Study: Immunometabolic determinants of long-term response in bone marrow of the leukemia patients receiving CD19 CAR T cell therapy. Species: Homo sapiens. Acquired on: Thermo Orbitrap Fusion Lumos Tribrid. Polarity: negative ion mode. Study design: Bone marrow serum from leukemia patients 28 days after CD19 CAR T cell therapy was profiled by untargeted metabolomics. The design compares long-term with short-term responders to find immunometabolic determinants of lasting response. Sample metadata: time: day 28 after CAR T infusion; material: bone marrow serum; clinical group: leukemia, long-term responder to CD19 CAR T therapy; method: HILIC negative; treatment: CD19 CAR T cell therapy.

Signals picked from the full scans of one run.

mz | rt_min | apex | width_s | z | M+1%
184.2902 | 0.85 | 9.5e5 | 2 | - | -
189.7842 | 0.85 | 8.8e5 | 3 | - | -
81.9531 | 0.85 | 8.1e5 | 3 | - | -
212.0021 | 0.85 | 8.1e5 | 2 | - | -
186.6576 | 0.85 | 7.9e5 | 6 | - | -
191.0016 | 0.85 | 6.9e5 | 3 | - | -
92.0263 | 0.85 | 5.4e5 | 2 | - | -
111.9473 | 0.85 | 4.0e5 | 3 | - | -
418.1370 | 0.85 | 3.0e5 | 2 | - | -
95.9518 | 0.85 | 1.7e5 | 5 | - | -
326.0011 | 0.86 | 3.5e5 | 2 | - | -
93.0346 | 0.86 | 2.3e5 | 6 | - | -
233.0127 | 0.87 | 1.3e6 | 4 | - | -
135.0088 | 0.87 | 8.2e5 | 2 | - | -
398.9995 | 0.88 | 2.9e5 | 6 | - | -
521.3313 | 0.88 | 2.7e5 | 4 | - | -
269.0103 | 0.89 | 6.2e5 | 6 | - | -
157.9011 | 0.89 | 4.8e5 | 3 | - | -
162.9825 | 0.89 | 3.6e5 | 2 | - | -
93.0095 | 0.89 | 1.8e5 | 4 | - | -
108.0216 | 0.89 | 1.7e5 | 2 | - | -
101.0245 | 0.89 | 1.1e5 | 4 | - | -
146.9082 | 0.89 | 1.0e5 | 4 | - | -
250.1449 | 0.90 | 1.1e6 | 2 | - | -
134.8946 | 0.90 | 7.8e5 | 34 | - | -
455.0459 | 0.90 | 6.9e5 | 2 | - | -
112.9879 | 0.90 | 4.6e5 | 20 | - | -
243.0334 | 0.90 | 4.2e5 | 2 | - | -
136.8917 | 0.90 | 3.2e5 | 10 | - | -
201.9574 | 0.90 | 2.9e5 | 5 | - | -
165.0410 | 0.91 | 1.3e6 | 4 | - | -
429.1082 | 0.91 | 8.3e5 | 2 | - | -
443.2478 | 0.91 | 5.0e5 | 2 | - | -
481.2999 | 0.91 | 3.9e5 | 4 | - | -
205.9851 | 0.91 | 1.5e5 | 2 | - | -
341.9662 | 0.91 | 1.2e5 | 2 | - | -
95.0252 | 0.91 | 9.3e4 | 3 | - | -
138.0197 | 0.91 | 8.4e4 | 4 | - | -
233.1549 | 0.92 | 8.3e5 | 3 | - | -
389.1645 | 0.92 | 6.2e5 | 2 | - | -
420.0798 | 0.92 | 5.5e5 | 6 | 1 | 19
315.1369 | 0.92 | 5.0e5 | 2 | - | -
445.3694 | 0.92 | 4.6e5 | 4 | 1 | 33
155.0019 | 0.92 | 4.3e5 | 5 | - | -
288.0028 | 0.92 | 1.5e5 | 3 | - | -
90.0278 | 0.92 | 8.9e4 | 3 | - | -
141.0170 | 0.93 | 1.1e6 | 5 | - | -
91.0220 | 0.93 | 8.0e5 | 3 | - | -
297.0474 | 0.93 | 7.5e5 | 2 | - | -
355.0894 | 0.93 | 4.4e5 | 2 | - | -
271.9848 | 0.93 | 3.3e5 | 2 | - | -
227.2021 | 0.93 | 2.2e5 | 4 | - | -
93.0014 | 0.93 | 2.0e5 | 2 | - | -
112.0152 | 0.93 | 1.8e5 | 4 | - | -
118.9270 | 0.93 | 1.2e5 | 5 | - | -
251.0598 | 0.94 | 8.0e5 | 3 | - | -
190.9818 | 0.94 | 4.3e5 | 7 | - | -
539.3418 | 0.95 | 1.3e6 | 2 | - | -
149.0094 | 0.95 | 5.3e5 | 2 | - | -
74.9906 | 0.95 | 2.8e5 | 2 | - | -
230.9966 | 0.95 | 2.3e5 | 5 | - | -
351.3271 | 0.96 | 1.4e6 | 2 | - | -
400.3070 | 0.96 | 8.7e5 | 4 | - | -
96.9600 | 0.96 | 3.7e5 | 6 | - | -
437.4003 | 0.96 | 1.0e6 | 2 | - | -
242.1764 | 0.96 | 6.6e5 | 6 | - | -
114.9341 | 0.96 | 5.2e5 | 5 | - | -
178.2986 | 0.98 | 1.3e6 | 3 | - | -
563.5040 | 0.98 | 9.6e5 | 2 | - | -
495.2790 | 0.98 | 8.5e5 | 5 | 1 | 51
353.3064 | 0.98 | 8.4e5 | 3 | - | -
363.2524 | 0.98 | 7.6e5 | 3 | - | -
381.1736 | 0.98 | 5.1e5 | 4 | - | -
160.9377 | 0.98 | 3.2e5 | 7 | - | -
339.2905 | 0.98 | 1.2e6 | 2 | - | -
453.3953 | 0.98 | 7.7e5 | 4 | - | -
465.3954 | 0.98 | 7.4e5 | 3 | - | -
372.2760 | 0.98 | 6.2e5 | 4 | - | -
463.3799 | 0.99 | 9.6e5 | 5 | - | -
202.9972 | 0.99 | 3.2e5 | 5 | - | -
383.3166 | 0.99 | 3.1e5 | 5 | - | -
479.3745 | 1.00 | 1.3e6 | 3 | - | -
127.0764 | 1.00 | 8.4e5 | 2 | - | -
285.2435 | 1.00 | 8.0e5 | 3 | - | -
469.3901 | 1.00 | 7.8e5 | 3 | - | -
497.3850 | 1.00 | 7.6e5 | 2 | - | -
313.1198 | 1.00 | 5.3e5 | 4 | - | -
247.1705 | 1.00 | 4.8e5 | 2 | - | -
571.4374 | 1.01 | 1.0e6 | 3 | 1 | 49
499.3798 | 1.01 | 1.0e6 | 2 | - | -
461.3642 | 1.01 | 8.8e5 | 2 | - | -
197.1547 | 1.01 | 8.3e5 | 2 | - | -
527.4113 | 1.01 | 6.7e5 | 2 | - | -
237.1499 | 1.01 | 6.3e5 | 2 | - | -
158.0613 | 1.01 | 4.6e5 | 4 | - | -
255.1965 | 1.01 | 3.0e5 | 3 | - | -
151.0402 | 1.01 | 3.0e5 | 3 | - | -
182.9888 | 1.01 | 2.9e5 | 4 | - | -
471.3483 | 1.02 | 1.3e6 | 3 | - | -
409.3329 | 1.02 | 1.1e6 | 3 | - | -
